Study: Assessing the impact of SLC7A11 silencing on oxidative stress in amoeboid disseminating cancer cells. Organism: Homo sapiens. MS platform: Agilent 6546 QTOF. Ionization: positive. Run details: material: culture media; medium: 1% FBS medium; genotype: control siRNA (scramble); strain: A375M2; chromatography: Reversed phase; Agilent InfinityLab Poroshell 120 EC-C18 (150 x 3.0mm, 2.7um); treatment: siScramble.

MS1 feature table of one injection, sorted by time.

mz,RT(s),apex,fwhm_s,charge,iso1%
539.242,1082,1.2e4,9,1,41
525.226,1083,2.4e4,14,1,29
381.258,1083,2.1e4,9,1,26
471.230,1083,1.3e4,6,2,47
116.088,1083,7.8e3,109,-,-
935.446,1083,6.5e3,6,1,52
520.247,1085,1.2e4,6,1,32
268.298,1085,9.0e3,6,1,29
554.369,1086,4.6e4,23,1,51
943.673,1086,6.6e3,12,-,-
451.169,1087,1.1e4,7,1,30
303.154,1088,9.3e3,12,1,27
580.336,1088,7.2e3,6,1,45
495.216,1089,3.0e4,7,1,26
569.380,1090,6.7e3,12,-,-
601.249,1092,2.0e4,7,1,48
282.277,1092,1.3e4,30,-,-
337.102,1093,2.0e4,7,1,21
283.261,1093,1.8e4,7,1,18
523.210,1093,7.6e3,8,1,30
167.069,1094,3.0e4,7,1,13
853.511,1094,1.7e4,6,1,58
147.079,1094,9.5e3,7,-,-
149.058,1094,7.6e3,7,-,-
121.027,1095,9.0e3,8,-,-
337.160,1095,8.6e3,15,-,-
301.139,1095,8.6e3,74,-,-
384.092,1095,7.8e3,6,-,-
323.157,1096,2.6e4,6,1,21
839.282,1096,1.2e4,7,1,52
429.237,1098,3.2e4,69,-,-
599.234,1098,8.2e3,6,1,36
803.537,1099,2.8e4,60,-,-
407.164,1100,1.1e4,6,1,21
277.177,1100,7.0e3,6,-,-
312.360,1102,3.4e4,6,1,27
804.540,1102,1.7e4,58,-,-
339.175,1102,1.3e4,17,-,-
423.196,1103,2.1e4,11,1,31
430.240,1103,8.8e3,68,-,-
365.190,1103,6.9e3,7,-,-
149.022,1104,2.1e4,77,-,-
372.363,1104,1.2e4,41,1,33
389.169,1104,9.6e3,7,1,25
944.658,1104,7.1e3,78,1,49
428.370,1105,2.6e4,6,1,37
309.202,1105,6.4e3,6,-,-
372.344,1106,1.7e4,6,1,27
284.340,1106,7.4e3,5,-,-
653.357,1107,7.9e3,7,1,36
555.366,1108,2.4e4,17,-,-
555.385,1108,2.0e4,14,-,-
943.654,1109,9.9e3,74,-,-
609.331,1112,2.2e4,7,1,43
186.220,1112,2.2e4,6,-,-
184.205,1112,6.2e3,4,-,-
298.345,1115,3.6e4,7,1,26
353.133,1116,1.0e4,7,-,-
930.669,1116,8.0e3,67,-,-
391.281,1117,1.0e4,63,-,-
599.233,1117,6.2e3,5,-,-
236.028,1118,7.3e3,7,-,-
103.955,1119,1.0e4,156,-,-
209.152,1120,1.1e4,6,1,26
416.370,1122,1.1e4,6,1,24
549.233,1123,4.1e4,5,1,34
555.366,1123,2.8e4,9,-,-
333.313,1124,7.4e3,50,-,-
943.660,1125,6.2e3,12,-,-
226.950,1128,9.0e3,123,-,-
879.509,1128,6.7e3,5,1,55
324.360,1129,4.9e4,10,1,28
365.112,1129,2.0e4,6,1,39
323.120,1131,1.8e4,7,1,18
756.549,1131,6.5e3,8,-,-
413.190,1132,1.8e4,6,1,35
885.516,1135,3.6e4,6,1,55
147.079,1135,1.6e4,6,-,-
547.249,1135,6.9e3,6,-,-
519.347,1135,6.2e3,7,1,51
347.180,1137,1.3e4,7,1,27
509.232,1138,4.9e4,7,1,31
475.321,1138,1.8e4,9,1,32
498.303,1138,8.1e3,7,-,-
571.368,1138,6.7e3,12,-,-
369.381,1139,6.9e3,18,-,-
457.150,1139,6.8e3,6,-,-
311.292,1141,1.5e4,6,1,27
556.452,1141,1.1e4,7,1,53
426.339,1141,8.7e3,8,1,26
200.199,1143,9.1e3,7,-,-
382.313,1143,7.8e3,8,-,-
313.232,1143,7.0e3,8,-,-
241.175,1144,6.5e3,7,-,-
299.217,1146,2.9e4,7,1,23
354.407,1146,6.6e3,6,-,-
255.191,1146,6.3e3,7,-,-
428.370,1147,6.5e3,9,-,-
351.175,1148,1.2e4,16,1,22
400.375,1149,3.8e4,5,1,28
312.360,1149,3.5e4,6,1,26
556.367,1149,9.3e3,114,-,-
439.227,1149,8.7e3,14,1,35
560.466,1149,7.2e3,52,-,-
569.380,1152,9.9e3,10,-,-
289.152,1153,3.4e4,10,1,14
465.242,1153,6.4e3,6,-,-
641.309,1154,1.8e4,13,1,34
319.222,1154,1.7e4,8,1,29
642.309,1154,7.5e3,11,1,38
451.227,1155,1.6e4,5,-,-
497.218,1155,6.3e3,5,-,-
576.461,1156,6.2e3,41,1,51
431.312,1157,1.5e4,7,1,34
345.165,1157,1.5e4,7,-,-
1084.775,1157,8.6e3,40,-,-
241.120,1158,1.5e4,7,-,-
273.146,1158,1.2e4,8,1,19
305.171,1158,7.9e3,15,-,-
213.126,1159,1.5e4,6,1,17
351.133,1160,2.0e4,6,1,38
243.134,1160,1.5e4,8,1,20
865.535,1160,9.8e3,7,1,67
143.084,1162,8.7e3,11,-,-
199.110,1163,1.2e4,7,-,-
227.104,1164,7.7e3,6,-,-
293.207,1164,6.2e3,13,-,-
388.386,1165,3.8e4,9,1,29
445.310,1167,8.2e3,15,-,-
415.206,1167,7.9e3,10,-,-
564.334,1167,6.4e3,13,1,39
419.201,1167,6.3e3,8,-,-
189.126,1168,1.3e4,6,-,-
584.483,1168,1.2e4,5,1,34
393.206,1168,6.6e3,166,-,-
249.183,1169,1.7e4,6,-,-
493.237,1170,1.1e4,8,1,32
352.243,1171,2.3e4,6,1,26
567.273,1171,2.1e4,8,1,37
866.645,1171,6.8e3,6,1,63
567.361,1173,6.4e3,13,1,42
465.242,1174,2.2e4,6,1,32
1148.750,1175,7.0e3,12,-,-
471.290,1175,6.3e3,10,-,-
161.095,1176,3.5e4,7,1,13
294.204,1176,2.7e4,7,1,20
315.134,1176,2.3e4,7,1,24
235.131,1176,2.1e4,7,1,17
277.177,1176,1.8e4,9,1,29
813.561,1176,1.0e4,9,-,-
322.236,1176,6.3e3,12,-,-
340.391,1177,3.1e4,6,1,28
203.105,1177,2.4e4,8,1,17
575.330,1177,1.2e4,6,1,40
435.196,1177,9.3e3,6,-,-
175.110,1177,7.0e3,7,-,-
179.105,1178,8.4e3,9,-,-
607.239,1179,1.7e4,5,1,48
850.547,1179,8.9e3,56,-,-
460.411,1181,8.5e3,4,-,-
772.534,1183,6.2e3,9,-,-
784.576,1184,8.3e3,16,-,-
388.386,1184,8.1e3,7,-,-
757.465,1184,7.4e3,7,1,75
479.258,1185,1.4e4,7,1,39
809.586,1185,7.3e3,7,-,-
416.262,1186,1.0e4,6,1,35
458.283,1186,6.7e3,5,-,-
399.235,1187,1.1e4,5,1,29
497.211,1187,1.1e4,5,1,44
437.191,1187,9.7e3,6,-,-
526.272,1188,1.3e4,5,-,-
713.439,1188,9.4e3,7,1,44
512.281,1188,8.4e3,6,-,-
467.224,1188,7.6e3,6,-,-
484.250,1189,3.3e4,5,1,33
365.133,1189,2.4e4,11,1,27
505.179,1189,2.4e4,7,1,30
395.204,1189,2.2e4,5,1,31
1019.603,1189,1.6e4,6,1,58
225.110,1189,6.7e3,5,-,-
565.228,1190,8.9e3,9,1,40
519.410,1191,1.3e4,6,1,34
669.414,1191,1.2e4,6,-,-
480.401,1192,8.6e3,5,-,-
593.289,1193,1.1e4,5,1,41
597.233,1194,4.5e4,6,1,40
421.229,1194,4.4e4,5,1,22
475.226,1194,2.1e4,6,-,-
625.388,1194,1.5e4,6,-,-
445.253,1194,1.0e4,7,-,-
511.190,1195,9.4e3,6,-,-
529.424,1196,1.3e4,5,-,-
